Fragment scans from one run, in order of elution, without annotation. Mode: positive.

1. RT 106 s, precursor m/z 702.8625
430.914 6
362.926 19
294.939 6
226.951 100
158.964 16
90.977 8

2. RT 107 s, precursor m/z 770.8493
430.914 12
362.926 25
294.939 6
226.951 100
158.964 12
90.977 8

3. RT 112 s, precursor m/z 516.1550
406.449 4
365.106 100
336.404 5
335.120 11
335.082 8
203.053 14
185.042 10
174.039 64

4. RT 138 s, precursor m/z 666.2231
628.976 5
499.156 4
458.531 4
448.291 4
441.121 5
402.143 5
399.126 55
320.097 4
290.086 100
208.879 4
174.039 92
118.104 4

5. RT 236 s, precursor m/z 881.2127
761.171 6
701.151 8
683.149 7
623.117 16
599.118 19
569.108 21
271.060 100

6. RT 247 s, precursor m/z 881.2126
701.149 5
683.137 7
665.132 7
623.117 18
599.118 25
569.108 18
473.089 6
433.111 6
271.060 100

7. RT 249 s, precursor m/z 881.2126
701.150 7
683.138 12
665.127 9
623.117 17
599.118 28
569.104 22
473.087 6
433.113 9
431.096 5
353.067 6
271.060 100
163.038 8
143.975 4

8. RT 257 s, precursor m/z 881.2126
683.141 23
665.128 11
569.107 16
557.108 8
433.115 5
413.086 8
271.060 100

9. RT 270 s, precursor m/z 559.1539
515.189 63
352.102 8
334.092 10
316.080 4
208.060 71
190.050 89
162.055 100
127.039 4
109.029 7

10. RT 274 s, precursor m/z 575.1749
575.172 100
557.126 10
539.116 13
521.106 12
509.107 12
503.098 5
491.098 2
479.098 33
465.117 3
455.097 24
437.084 6
429.081 7
425.086 38
418.493 2
413.085 6
411.070 7
393.058 3
381.058 4
371.080 2
370.837 2
255.782 2
157.098 2

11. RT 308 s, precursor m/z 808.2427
808.242 100
746.316 8
696.784 7
654.179 9
528.147 15
335.062 12
335.031 8
248.931 6
234.083 6

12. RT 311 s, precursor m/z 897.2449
703.161 8
685.161 20
667.143 7
559.123 9
549.098 17
533.109 29
531.093 25
515.098 19
487.103 7
439.103 22
435.071 11
431.098 26
427.102 9
421.092 7
419.076 8
413.086 100
395.076 30
367.080 10
299.054 15
273.076 90
247.060 61
147.044 8

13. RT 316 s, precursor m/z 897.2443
703.167 6
685.152 26
667.147 7
567.113 9
551.119 8
549.102 24
533.109 32
531.092 21
515.098 11
457.112 8
445.092 6
439.103 23
431.097 26
421.091 7
419.075 6
413.087 100
395.077 19
325.070 6
299.055 14
273.076 77
247.060 52
147.044 7

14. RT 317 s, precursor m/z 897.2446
828.840 6
808.252 6
703.163 9
685.155 19
549.103 17
541.111 9
533.107 30
531.091 27
515.096 11
487.100 6
457.114 10
445.089 7
439.103 15
431.096 24
413.087 100
395.077 22
353.064 6
325.071 6
299.054 15
273.076 62
247.060 50
147.044 9

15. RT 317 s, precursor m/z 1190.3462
737.380 6
632.198 14
556.611 6
470.147 11
371.703 6
352.103 76
334.091 36
316.080 12
267.103 5
263.092 8
208.060 81
190.050 100
162.055 66
140.069 5
127.039 10

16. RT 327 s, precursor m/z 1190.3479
1091.132 4
658.095 4
632.198 11
559.155 7
470.144 6
352.102 89
334.092 29
316.080 11
270.074 5
208.060 89
190.050 100
162.055 72
127.039 4

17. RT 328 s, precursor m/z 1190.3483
1120.925 6
747.584 10
661.916 6
661.784 6
632.195 13
550.222 6
352.102 100
343.000 5
334.091 23
316.081 7
263.091 5
261.993 5
218.219 5
208.060 71
207.813 5
190.050 91
162.055 71

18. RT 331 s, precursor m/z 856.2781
661.166 7
634.305 6
632.194 14
352.103 85
334.093 32
208.060 100
190.050 84
162.055 58
127.039 11
109.030 6

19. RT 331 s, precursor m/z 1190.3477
632.198 14
496.398 5
470.147 5
462.249 5
418.350 4
352.102 100
334.093 26
316.082 7
263.091 9
208.060 77
190.050 95
188.944 4
162.055 69
145.050 5
127.039 7
91.055 5

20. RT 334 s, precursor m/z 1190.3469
794.171 4
732.709 4
699.317 4
632.198 21
616.674 5
470.144 8
352.102 100
334.092 22
263.091 8
208.060 73
190.050 97
162.055 70
127.039 7

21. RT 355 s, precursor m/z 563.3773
517.607 4
424.006 6
347.326 5
335.180 11
335.139 7
329.192 25
299.182 5
283.151 23
253.140 68
230.283 5
223.130 52
207.099 87
193.119 10
177.088 100
131.106 7

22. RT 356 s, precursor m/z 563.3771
472.282 5
464.448 5
423.903 6
369.225 6
336.377 4
335.123 16
335.080 8
329.193 24
283.150 20
253.140 64
223.130 42
207.099 100
202.215 4
193.119 12
177.088 95
82.929 5

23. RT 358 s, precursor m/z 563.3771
343.011 4
335.216 8
335.176 11
335.140 5
329.192 21
299.181 6
283.152 25
253.141 73
223.130 46
207.099 99
193.120 13
177.088 100

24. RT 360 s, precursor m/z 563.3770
335.187 7
335.149 8
329.193 22
299.182 7
283.151 23
253.140 77
223.130 44
207.099 98
193.120 11
177.088 100

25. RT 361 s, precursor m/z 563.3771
369.225 6
335.192 6
335.155 8
329.192 19
299.184 6
283.151 27
253.141 78
223.130 46
207.099 100
193.120 10
177.088 89

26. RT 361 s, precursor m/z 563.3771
335.184 7
335.146 9
329.193 23
283.151 26
253.141 66
223.130 49
207.099 100
193.120 12
177.088 95
131.107 4
82.935 4

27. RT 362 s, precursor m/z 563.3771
549.538 4
369.224 10
335.155 10
329.191 22
299.184 6
283.152 22
253.141 76
223.130 55
207.099 98
193.120 13
177.088 100

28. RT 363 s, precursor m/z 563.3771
369.224 6
335.153 11
329.193 18
283.151 23
253.141 71
223.130 54
207.099 100
193.120 10
177.088 99
131.107 4

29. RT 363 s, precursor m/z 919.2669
827.181 51
824.773 5
665.129 100
636.704 5
593.110 13
583.127 8
540.108 9
539.097 18
433.110 7
395.077 18
335.203 5
335.139 14
271.060 77
82.945 6

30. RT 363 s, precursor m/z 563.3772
335.124 12
329.192 21
299.182 6
283.151 27
253.141 78
223.130 53
207.099 97
193.120 9
177.088 100
131.107 4

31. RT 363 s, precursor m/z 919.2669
827.179 49
665.129 100
593.111 8
539.095 10
395.076 17
271.060 71
151.183 6
145.150 6
80.103 5
79.967 6

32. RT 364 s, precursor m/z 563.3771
369.224 5
335.236 5
335.177 7
329.193 17
283.152 22
253.141 65
223.130 57
207.099 100
193.120 11
177.088 92

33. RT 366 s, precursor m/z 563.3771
369.224 7
335.186 8
335.145 5
329.192 21
299.183 5
283.151 23
253.141 73
223.130 52
207.099 97
193.120 12
177.088 100

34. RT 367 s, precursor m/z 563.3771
369.224 4
335.159 8
329.193 24
299.182 5
283.151 22
253.141 72
223.130 50
207.099 100
193.119 14
177.088 92

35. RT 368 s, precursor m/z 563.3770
369.223 7
329.192 18
299.183 5
283.151 24
253.141 65
223.130 53
207.099 99
193.120 10
177.088 100

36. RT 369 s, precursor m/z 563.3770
369.224 6
335.171 8
329.194 20
299.183 5
283.151 23
253.141 71
223.130 53
207.099 94
193.120 11
177.088 100

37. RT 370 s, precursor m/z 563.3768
369.225 5
335.162 6
335.122 5
329.193 22
299.182 6
283.152 26
253.141 82
223.130 46
207.099 100
193.120 11
177.088 97

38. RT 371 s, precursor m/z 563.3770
369.224 4
329.192 16
299.181 6
283.151 23
253.141 70
223.130 49
207.099 100
193.119 9
177.088 94
131.107 5

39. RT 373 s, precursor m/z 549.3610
467.135 7
462.175 7
369.226 11
335.229 6
335.150 19
335.112 16
315.175 7
269.135 15
253.140 63
239.126 20
223.130 38
209.115 9
207.099 100
193.120 12
179.105 8
177.088 93
163.073 35
159.875 7

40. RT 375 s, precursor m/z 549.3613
423.874 8
396.263 7
369.226 9
335.054 31
318.093 6
315.179 12
283.150 8
269.135 14
253.141 72
239.125 20
232.985 9
223.130 41
209.115 11
207.099 100
193.120 9
179.104 9
177.088 84
166.005 7
163.073 32
157.830 6

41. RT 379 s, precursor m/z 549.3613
474.747 7
472.867 6
335.198 7
335.134 18
315.179 9
283.151 13
269.136 16
253.141 65
239.126 20
223.130 43
209.115 11
207.099 95
193.120 9
179.104 8
177.088 100
175.089 7
163.073 40
131.106 8
122.097 6
52.939 5

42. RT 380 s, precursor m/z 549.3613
423.864 8
384.435 7
369.226 8
335.090 25
335.050 12
325.193 8
315.178 12
283.151 9
269.135 7
253.142 60
239.126 22
223.130 48
207.099 100
193.119 10
179.104 8
177.088 91
163.073 24

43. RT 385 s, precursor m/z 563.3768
401.198 5
369.224 6
335.103 7
329.194 12
283.152 21
265.143 5
253.141 74
223.130 49
207.099 94
193.119 9
177.088 100

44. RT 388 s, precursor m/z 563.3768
369.224 5
335.121 8
329.194 12
299.182 5
283.152 22
253.141 60
223.130 49
207.099 100
193.120 11
177.088 93

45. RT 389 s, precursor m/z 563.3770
369.226 6
335.135 10
329.194 8
299.185 5
283.151 23
253.141 74
223.130 55
207.099 100
193.120 12
177.088 96

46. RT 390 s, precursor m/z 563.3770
369.224 5
335.078 13
335.039 4
329.190 13
299.181 5
283.150 26
253.141 69
223.130 57
207.099 99
193.120 9
177.088 100

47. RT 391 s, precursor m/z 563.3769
369.224 7
349.411 4
335.186 5
335.121 12
329.193 7
283.152 23
265.143 5
253.141 68
223.130 54
207.099 94
193.121 8
177.088 100
59.050 4

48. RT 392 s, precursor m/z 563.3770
369.223 8
335.164 8
335.122 14
329.194 11
283.151 27
253.141 67
251.123 4
223.130 44
207.099 100
193.120 10
177.088 84
113.853 4
82.944 6

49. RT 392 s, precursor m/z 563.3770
335.143 22
335.109 8
329.192 8
283.151 29
271.866 5
253.140 91
243.915 5
223.130 63
207.099 100
193.119 15
177.088 100
131.107 7
118.141 5
86.095 5
82.938 5
82.921 4
66.069 4
59.963 5

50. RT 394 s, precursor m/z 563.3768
422.290 6
374.087 6
335.153 24
335.111 11
329.193 12
283.152 15
253.141 75
223.130 62
207.099 99
193.120 10
177.088 100
82.984 5
82.922 6
82.877 5
61.052 5

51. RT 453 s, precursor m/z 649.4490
369.224 5
299.183 9
283.151 4
269.172 9
253.141 64
223.130 100
207.099 54
193.120 36
177.088 88
131.107 5

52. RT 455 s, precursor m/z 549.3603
369.223 5
315.177 14
283.151 11
269.135 12
253.141 84
239.125 20
223.130 48
209.115 9
207.099 96
193.119 10
179.104 11
177.088 100
163.073 31
131.106 5

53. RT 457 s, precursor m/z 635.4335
325.198 4
285.166 5
255.156 5
253.141 38
239.125 21
223.130 94
209.115 10
207.099 43
193.120 35
179.104 31
177.088 100
163.073 22
131.107 7
59.050 5

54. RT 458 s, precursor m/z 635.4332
369.225 4
285.167 5
255.156 6
253.141 36
251.125 4
239.125 17
223.130 91
209.114 9
207.099 44
193.120 32
179.104 31
177.088 100
163.073 23
131.107 5
59.050 5

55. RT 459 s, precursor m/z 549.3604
369.224 6
315.177 11
283.151 12
269.135 17
253.141 79
239.125 27
223.130 48
209.114 10
207.099 100
193.120 9
179.104 11
177.088 100
163.073 36
131.107 5

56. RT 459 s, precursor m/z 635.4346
369.225 4
253.141 34
251.125 4
239.125 15
223.130 79
209.114 10
207.099 42
193.120 31
179.104 26
177.088 100
163.073 21
131.107 5

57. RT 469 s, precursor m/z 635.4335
325.198 4
255.157 6
253.141 39
239.125 17
223.130 73
209.115 12
207.099 36
193.120 34
179.104 30
177.088 100
163.073 22
131.107 7
59.050 5

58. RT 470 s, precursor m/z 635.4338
285.166 5
255.157 6
253.141 27
239.125 30
223.130 77
209.115 8
207.099 32
193.120 28
179.104 31
177.088 100
163.073 23
131.107 6
59.050 7

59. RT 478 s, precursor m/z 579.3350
449.234 9
431.226 5
385.182 11
355.172 5
329.193 11
327.141 5
309.131 7
283.151 24
253.141 31
223.131 6
207.099 100
177.088 92
147.065 12
117.055 17
89.024 5

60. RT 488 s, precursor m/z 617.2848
617.285 26
277.117 5
269.172 11
253.141 21
223.130 81
207.099 23
193.120 75
177.088 100
131.107 7
59.050 7

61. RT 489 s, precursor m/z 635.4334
369.224 5
325.198 5
255.156 6
253.141 41
251.125 5
239.125 16
223.130 85
209.114 10
207.099 45
193.120 33
179.104 29
177.088 100
163.073 22
131.107 6
59.050 5

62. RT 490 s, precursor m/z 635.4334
369.224 5
325.198 6
255.156 6
253.141 35
251.125 5
239.125 18
223.130 87
209.115 12
207.099 45
193.120 36
179.104 31
177.088 100
163.073 25
131.107 6
59.050 5

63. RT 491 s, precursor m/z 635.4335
369.223 4
325.199 6
253.140 32
251.125 4
239.125 18
223.130 82
209.115 12
207.099 47
193.120 34
179.104 33
177.088 100
163.073 21
131.107 6

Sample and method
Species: Schizachyrium scoparium
Mass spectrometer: Orbitrap Fusion
Setting: botanical garden, adult live plants
Material: flower
Data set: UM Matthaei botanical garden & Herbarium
